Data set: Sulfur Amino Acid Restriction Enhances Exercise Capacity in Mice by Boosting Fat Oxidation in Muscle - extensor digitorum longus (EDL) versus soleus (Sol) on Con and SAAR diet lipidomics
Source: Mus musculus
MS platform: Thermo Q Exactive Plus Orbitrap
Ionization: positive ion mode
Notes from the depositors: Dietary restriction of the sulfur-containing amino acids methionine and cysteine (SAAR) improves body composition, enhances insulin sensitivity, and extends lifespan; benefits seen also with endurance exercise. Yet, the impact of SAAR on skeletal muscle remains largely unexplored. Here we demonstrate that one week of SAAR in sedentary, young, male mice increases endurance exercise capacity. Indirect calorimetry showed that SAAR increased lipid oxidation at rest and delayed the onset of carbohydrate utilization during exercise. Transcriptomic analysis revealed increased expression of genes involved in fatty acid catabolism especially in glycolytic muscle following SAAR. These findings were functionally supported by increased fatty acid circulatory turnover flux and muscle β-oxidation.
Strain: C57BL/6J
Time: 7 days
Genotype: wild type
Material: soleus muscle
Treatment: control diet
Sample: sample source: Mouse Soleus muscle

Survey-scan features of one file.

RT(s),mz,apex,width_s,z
815,649.400,5.9e5,10,1
815,412.317,5.8e5,13,1
815,790.605,4.2e5,11,1
817,445.366,1.8e6,15,1
817,738.505,1.5e6,11,1
817,750.505,8.3e5,10,1
817,784.727,7.9e5,13,1
817,840.549,7.0e5,10,1
817,733.187,4.9e5,15,-
817,746.675,4.9e5,13,1
817,803.741,4.7e5,10,-
817,342.336,4.1e5,10,-
817,731.914,3.4e5,11,-
817,716.558,3.2e5,17,-
818,707.605,1.6e6,10,1
818,772.728,1.3e6,13,1
818,720.496,1.1e6,10,1
818,699.639,9.5e5,8,1
818,770.510,9.4e5,11,1
818,800.722,7.6e5,13,1
818,642.316,6.2e5,7,1
818,816.552,5.0e5,11,-
818,730.682,4.1e5,13,1
818,411.382,3.3e5,10,-
818,739.572,3.0e5,13,1
819,654.257,2.1e6,6,1
819,723.600,2.1e6,13,1
819,429.372,1.3e6,13,1
819,790.572,1.1e6,8,1
819,339.344,9.2e5,14,-
819,358.200,9.0e5,8,-
819,774.707,8.0e5,14,1
819,413.265,5.9e5,8,1
819,743.675,5.8e5,11,1
819,786.744,5.5e5,15,1
819,516.425,4.9e5,7,1
819,553.389,4.6e5,8,1
819,384.325,3.6e5,15,-
819,360.323,3.5e5,7,-
819,535.883,3.1e5,11,-
821,822.599,2.1e6,8,1
821,537.878,1.7e6,15,1
821,649.302,1.6e6,7,1
821,788.722,1.1e6,13,1
821,423.419,8.3e5,10,1
821,759.670,7.1e5,11,1
821,647.502,6.9e5,8,1
821,747.599,6.4e5,8,1
821,423.361,5.8e5,15,1
821,762.599,5.7e5,8,1
821,802.738,5.3e5,13,-
821,717.612,5.0e5,14,1
821,411.361,4.0e5,10,-
821,425.376,3.8e5,11,1
821,692.333,3.5e5,7,-
821,288.289,3.4e5,8,-
821,437.434,3.2e5,10,1
821,427.392,3.2e5,10,-
821,413.377,3.1e5,10,1
821,598.938,3.0e5,10,-
822,694.458,3.0e6,7,1
822,691.313,8.5e5,6,-
822,742.572,7.5e5,7,-
822,713.655,7.2e5,6,1
822,844.583,6.7e5,7,1
822,674.286,6.5e5,6,-
822,677.432,3.9e5,7,-
824,690.505,1.3e6,8,1
825,963.903,1.7e6,21,1
825,817.556,7.3e5,11,2
825,844.524,5.6e5,10,-
825,690.541,4.4e5,8,1
826,923.683,3.1e5,10,-
828,807.301,2.7e6,14,1
828,806.304,4.8e5,7,-
828,879.657,4.8e5,18,1
828,804.379,3.4e5,11,-
829,805.837,2.4e6,8,1
830,807.311,1.9e6,7,-
830,807.289,9.6e5,14,-
830,757.908,6.2e5,8,1
832,838.536,1.3e6,10,1
832,764.555,8.7e5,12,1
832,776.523,7.0e5,14,1
832,759.237,6.2e5,15,1
832,692.558,5.3e5,11,-
833,806.831,1.1e6,11,1
833,830.555,8.7e5,10,-
833,783.269,3.8e5,11,1
835,757.898,5.2e5,14,-
835,781.873,4.9e5,10,-
835,844.524,4.6e5,14,1
836,788.558,3.1e5,11,-
837,804.552,2.3e6,10,1
837,814.570,1.2e6,12,1
837,864.620,7.0e5,19,1
837,791.540,6.6e5,10,-
837,778.572,4.8e5,12,1
837,384.325,4.8e5,22,1
839,369.350,1.5e6,11,1
839,766.573,1.2e6,10,1
839,816.588,6.2e5,8,1
839,906.597,5.2e5,8,1
839,831.820,5.1e5,11,1
839,870.536,3.2e5,6,-
839,699.602,3.0e5,17,-
840,814.536,3.0e6,10,1
840,792.553,2.0e6,8,1
840,836.595,1.5e6,10,1
840,445.366,7.2e5,14,1
840,447.346,6.0e5,11,-
840,744.552,6.0e5,10,1
840,833.355,5.5e5,12,1
840,430.375,4.7e5,11,-
840,693.684,4.5e5,10,1
840,890.636,4.3e5,7,-
841,383.330,5.2e5,10,1
841,383.351,4.2e5,8,-
841,809.313,4.1e5,8,-
841,437.434,3.7e5,30,1
841,785.279,3.2e5,6,1
844,830.567,2.9e6,14,1
844,713.654,2.4e6,11,1
844,866.637,3.4e5,8,-
844,783.882,3.2e5,11,1
846,786.503,3.1e6,12,1
846,718.573,2.0e6,12,1
846,623.502,1.8e6,11,1
846,882.598,1.6e6,11,1
846,694.458,1.3e6,11,1
846,677.431,1.0e6,10,1
846,512.430,1.0e6,10,1
846,397.367,8.5e5,8,1
846,446.362,4.6e5,7,1
846,807.854,4.5e5,8,1
846,763.849,4.3e5,6,-
846,809.322,3.6e5,7,1
846,750.600,3.0e5,8,-
846,668.615,3.0e5,25,-
847,642.316,1.2e6,8,1
847,753.587,4.8e5,10,1
847,659.343,4.2e5,10,-
847,765.200,4.0e5,7,1
847,532.410,4.0e5,25,-
847,935.647,3.7e5,8,1
847,785.288,3.2e5,14,1
848,722.511,1.3e6,8,1
848,458.101,5.8e5,10,1
848,698.511,3.0e5,11,1
851,735.202,7.7e5,8,1
851,746.511,4.5e5,22,1
851,770.568,3.3e5,8,-
853,536.165,1.7e6,10,1
853,870.598,5.6e5,10,1
853,794.566,3.8e5,10,1
853,864.552,3.1e5,10,1
854,733.931,6.4e5,10,1
854,725.531,4.6e5,11,-
855,812.517,2.3e6,12,1
855,649.518,1.1e6,11,1
855,631.446,6.5e5,8,1
855,789.857,3.0e5,8,-
857,812.554,2.0e6,10,1
858,674.510,7.5e5,10,1
858,578.659,6.5e5,8,1
859,757.622,1.3e6,11,1
859,706.574,3.8e5,10,-
861,795.597,1.4e6,12,-
862,759.911,1.1e6,8,1
862,815.573,5.0e5,18,-
862,760.345,3.3e5,8,1
864,733.621,1.8e6,12,1
864,586.437,8.5e5,11,1
864,771.572,6.0e5,10,2
865,798.539,7.2e5,11,1
866,846.598,2.1e6,12,1
866,692.521,1.8e6,10,1
866,762.263,4.7e5,14,1
868,728.603,1.1e6,11,1
868,794.558,5.9e5,8,-
868,760.920,4.4e5,12,3
868,394.221,3.6e5,46,-
868,819.639,3.5e5,11,-
869,783.635,1.1e6,11,1
869,704.627,5.2e5,12,-
869,561.559,4.9e5,12,1
869,800.519,4.3e5,8,1
871,536.466,2.5e6,10,1
871,563.575,1.9e6,8,1
871,814.570,9.3e5,18,-
871,607.390,8.0e5,10,1
871,650.644,6.2e5,12,1
871,444.419,5.6e5,7,-
871,732.589,4.4e5,10,1
871,699.603,3.2e5,11,-
871,445.366,3.0e5,19,-
872,657.592,1.5e6,10,1
872,713.654,1.0e6,11,1
872,730.538,9.1e5,10,1
872,607.507,8.2e5,10,1
